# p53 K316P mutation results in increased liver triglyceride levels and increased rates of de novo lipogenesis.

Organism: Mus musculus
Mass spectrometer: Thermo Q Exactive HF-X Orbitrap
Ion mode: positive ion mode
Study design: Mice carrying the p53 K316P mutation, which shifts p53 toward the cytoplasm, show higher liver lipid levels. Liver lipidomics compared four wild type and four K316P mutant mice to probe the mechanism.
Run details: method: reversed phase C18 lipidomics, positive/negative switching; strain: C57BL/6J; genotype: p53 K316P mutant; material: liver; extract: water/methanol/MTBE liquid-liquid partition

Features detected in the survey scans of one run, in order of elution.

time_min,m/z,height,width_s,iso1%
15.27,615.5716,4.7e6,14,47
15.27,786.6014,3.2e6,130,-
15.27,1059.0010,2.5e6,5,-
15.27,947.8415,1.8e6,5,-
15.27,818.8012,1.3e6,5,-
15.27,637.5566,1.3e6,5,-
15.27,1600.2586,1.1e6,31,-
15.27,1207.0583,9.8e5,12,117
15.27,1803.5132,9.0e5,6,133
15.27,766.6922,8.9e5,133,-
15.29,368.4255,1.1e7,169,-
15.29,989.8511,1.0e7,10,64
15.29,1042.9749,7.0e6,10,77
15.29,1028.9582,6.4e6,12,78
15.29,758.5701,5.1e6,142,-
15.29,810.6010,2.7e6,123,-
15.29,823.7593,2.3e6,43,-
15.29,1054.9730,2.2e6,18,101
15.29,943.8089,2.1e6,16,58
15.29,1068.9893,1.9e6,15,83
15.31,685.6136,2.3e7,6,48
15.31,1016.9593,1.5e7,9,72
15.31,687.6289,1.4e7,12,52
15.31,940.8732,8.6e6,14,81
15.31,791.7861,8.4e6,6,62
15.31,979.8097,8.2e6,9,73
15.31,923.8439,5.1e6,12,68
15.31,1005.8224,3.3e6,10,54
15.31,945.8218,2.9e6,10,-
15.31,996.8946,2.7e6,24,-
15.31,808.8113,1.7e6,7,-
15.31,1015.8655,1.5e6,19,-
15.31,864.7985,1.3e6,12,-
15.31,917.6998,1.1e6,39,-
15.31,918.7569,1.1e6,38,-
15.31,1061.9330,9.5e5,13,-
15.31,861.7760,9.3e5,33,-
15.33,953.7938,1.7e7,8,71
15.33,1002.9435,1.3e7,9,76
15.33,914.8567,1.2e7,13,65
15.33,897.8285,8.6e6,8,53
15.33,641.5874,5.1e6,10,46
15.33,919.8076,3.6e6,12,-
15.33,1853.6594,1.7e6,5,-
15.33,898.7336,1.6e6,7,-
15.33,1826.6309,1.6e6,5,-
15.33,326.3784,1.5e6,153,-
15.33,766.7662,1.3e6,10,-
15.33,711.6303,1.1e6,26,-
15.33,664.4580,1.1e6,124,-
15.33,1780.2197,1.0e6,55,-
15.33,619.3105,1.0e6,12,-
15.33,892.7404,9.6e5,46,-
15.33,538.4921,8.1e5,46,-
15.35,976.9270,1.8e7,7,61
15.35,990.9429,1.7e7,7,73
15.35,927.7778,1.5e7,7,58
15.35,240.2323,3.7e6,49,21
15.35,1827.6407,2.9e6,5,-
15.35,613.5535,2.0e6,9,-
15.35,783.5740,1.6e6,127,-
15.35,949.8580,1.5e6,9,-
15.35,764.5744,1.3e6,143,-
15.35,834.6030,1.0e6,59,-
15.35,750.5596,1.0e6,138,-
15.35,1022.9124,1.0e6,16,-
15.35,604.6009,9.7e5,13,-
15.35,1722.4675,8.9e5,8,-
15.35,764.5251,8.8e5,59,-
15.38,885.7889,1.2e7,7,67
15.38,966.8854,3.9e6,13,88
15.38,1411.2193,3.1e6,8,95
15.38,950.9110,3.0e6,8,66
15.38,369.4289,3.0e6,166,-
15.38,667.6032,1.9e6,11,-
15.38,551.5394,1.8e6,8,-
15.38,343.2958,1.6e6,152,-
15.38,332.3315,1.2e6,153,-
15.38,617.5145,8.2e5,128,-
15.40,369.3520,1.3e7,7,28
15.40,964.9248,3.1e6,7,78
15.40,806.7960,1.6e6,12,59
15.40,742.6837,1.1e6,142,-
15.40,358.3683,9.0e5,135,-
15.40,1684.2491,7.7e5,53,-
15.42,632.6338,2.2e6,8,-
15.42,1682.2412,1.5e6,49,-
15.42,863.7870,1.4e6,18,-
15.42,1781.2223,9.5e5,60,-
15.42,1163.0029,8.0e5,7,-
15.42,765.5785,6.6e5,128,-
15.44,1131.0279,1.2e7,10,81
15.44,1105.0122,8.2e6,7,73
15.44,1157.0435,7.2e6,12,74
15.44,831.7444,4.3e6,7,66
15.44,832.8130,3.9e6,7,52
15.44,858.8283,3.0e6,8,55
15.44,1006.9754,2.5e6,7,78
15.44,1135.9848,2.1e6,7,-
15.44,559.5455,1.8e6,7,-
